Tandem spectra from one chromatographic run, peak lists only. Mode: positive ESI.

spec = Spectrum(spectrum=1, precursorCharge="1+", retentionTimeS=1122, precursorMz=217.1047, ms2=[(73.9219,140),(80.9479,189),(80.9921,69),(81.0054,23),(84.9626,583),(99.0437,138),(107.0884,610),(107.1115,106),(107.1418,27),(114.1550,33),(115.0548,80),(121.0882,39),(128.9430,717),(142.0622,1000),(142.1135,78),(160.9583,472),(176.0744,530),(176.1244,28),(196.9863,32),(200.2039,679),(217.1036,917)])

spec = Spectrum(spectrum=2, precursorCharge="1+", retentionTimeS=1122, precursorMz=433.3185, ms2=[(80.9464,235),(89.0589,130),(90.9767,155),(111.0427,169),(123.0397,313),(170.9956,36),(225.0499,52),(247.1422,86),(249.1452,146),(303.1455,69),(319.1888,198),(321.1573,41),(341.1382,66),(350.1430,61),(352.0942,64),(365.2721,171),(377.1427,39),(401.1948,158),(415.2972,119),(416.2444,271),(417.2896,177),(433.3195,1000)])

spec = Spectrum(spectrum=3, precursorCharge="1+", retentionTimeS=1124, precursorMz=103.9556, ms2=[(64.0185,1000),(64.0658,35),(65.0368,380),(65.3554,158)])

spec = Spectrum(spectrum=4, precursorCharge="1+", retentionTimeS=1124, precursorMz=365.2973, ms2=[(61.9958,215),(83.0104,243),(86.8921,42),(126.0501,1000),(158.8573,85),(226.2181,186),(229.1167,106),(230.7919,39),(240.2314,343),(242.2403,203),(245.1192,135),(271.0679,188),(277.1253,46),(278.0934,64),(306.3142,113),(307.2719,327),(307.9733,51),(308.2263,220),(308.2700,101),(333.2000,134),(338.1707,139),(347.3869,39)])

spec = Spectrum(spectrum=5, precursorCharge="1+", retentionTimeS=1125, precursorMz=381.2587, ms2=[(82.9447,342),(90.9764,580),(93.0698,969),(97.0639,1000),(117.0577,191),(145.1216,577),(149.0567,366),(163.0703,165),(171.0621,453),(187.1433,416),(237.1823,147),(242.2475,89),(278.2050,281),(280.1940,71),(318.1743,138),(318.1929,73),(324.9943,297),(341.1137,309),(341.1329,163),(351.2075,216),(351.8713,137),(381.2564,332)])

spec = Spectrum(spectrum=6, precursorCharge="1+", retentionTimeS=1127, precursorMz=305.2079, ms2=[(85.0641,282),(85.0822,71),(90.9770,1000),(93.0599,693),(93.1108,38),(115.0420,307),(151.8949,275),(219.8726,62),(224.0543,108),(235.9625,217),(274.1841,212)])

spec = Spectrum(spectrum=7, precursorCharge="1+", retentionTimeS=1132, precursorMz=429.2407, ms2=[(60.0552,161),(89.0588,164),(90.9771,1000),(129.1005,147),(135.0776,340),(148.0935,84),(158.9636,649),(202.1075,195),(210.9084,474),(211.0931,167),(226.9010,80),(226.9519,729),(243.1191,147),(250.8543,86),(268.2608,97),(283.2781,166),(343.2202,155),(352.0920,201),(371.1592,254),(387.2494,205),(390.1967,75),(413.2888,106)])

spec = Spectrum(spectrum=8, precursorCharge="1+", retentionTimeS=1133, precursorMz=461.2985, ms2=[(89.0600,126),(125.0936,127),(126.0526,297),(200.1005,175),(213.1101,118),(268.2600,134),(287.1201,43),(288.1647,131),(290.2458,330),(325.0941,41),(335.3033,500),(336.3120,115),(343.2198,62),(352.1231,148),(375.2489,48),(378.6774,221),(383.2308,44),(393.3068,1000),(394.3077,114),(431.2698,75),(445.2512,41),(445.2969,168)])

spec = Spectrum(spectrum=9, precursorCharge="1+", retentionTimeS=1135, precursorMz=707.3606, ms2=[(69.0334,57),(226.9448,61),(295.1556,37),(367.0990,22),(393.3138,40),(434.8359,30),(485.8315,14),(495.0564,20),(505.8451,33),(527.7817,32),(556.7426,44),(571.7910,96),(575.3920,18),(581.6533,43),(587.4063,17),(587.4312,15),(657.1156,20),(673.4044,57),(676.0119,154),(692.6125,70),(703.8788,11),(707.3607,1000)])

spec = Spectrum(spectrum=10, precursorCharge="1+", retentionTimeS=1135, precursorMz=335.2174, ms2=[(64.9763,179),(65.0013,22),(66.0166,12),(90.9752,145),(91.9881,48),(96.9663,338),(96.9928,43),(97.0099,11),(99.1153,365),(130.9970,271),(131.0245,45),(131.0452,14),(203.2265,15),(251.1242,59),(277.2092,189),(303.1441,85),(305.2073,59),(326.0792,32),(335.2197,1000)])

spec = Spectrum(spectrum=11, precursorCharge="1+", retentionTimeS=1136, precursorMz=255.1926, ms2=[(62.0586,743),(62.0924,47),(85.0649,652),(120.0895,1000),(120.1270,93),(123.0786,492),(129.9868,406),(152.8912,371),(152.9077,104),(160.9887,308),(172.2026,993),(188.1049,485),(188.1662,39),(197.8289,216),(233.1861,130),(238.2459,175)])

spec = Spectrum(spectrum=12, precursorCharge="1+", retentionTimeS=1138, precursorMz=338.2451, ms2=[(71.0833,313),(80.9476,218),(82.9439,84),(90.9777,413),(97.1128,27),(107.0862,137),(172.8842,130),(180.2061,52),(186.2216,149),(193.1164,100),(207.1103,156),(222.1583,429),(223.0612,128),(282.2783,251),(282.3271,30),(296.1009,100),(296.1718,39),(299.1645,81),(300.1223,89),(307.1512,25),(309.8088,47),(338.2457,1000)])

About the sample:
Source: Homo sapiens
Instrument: 6540 Q-TOF LC/MS
Treatment: unstimulated control
Time: 16 h
Material: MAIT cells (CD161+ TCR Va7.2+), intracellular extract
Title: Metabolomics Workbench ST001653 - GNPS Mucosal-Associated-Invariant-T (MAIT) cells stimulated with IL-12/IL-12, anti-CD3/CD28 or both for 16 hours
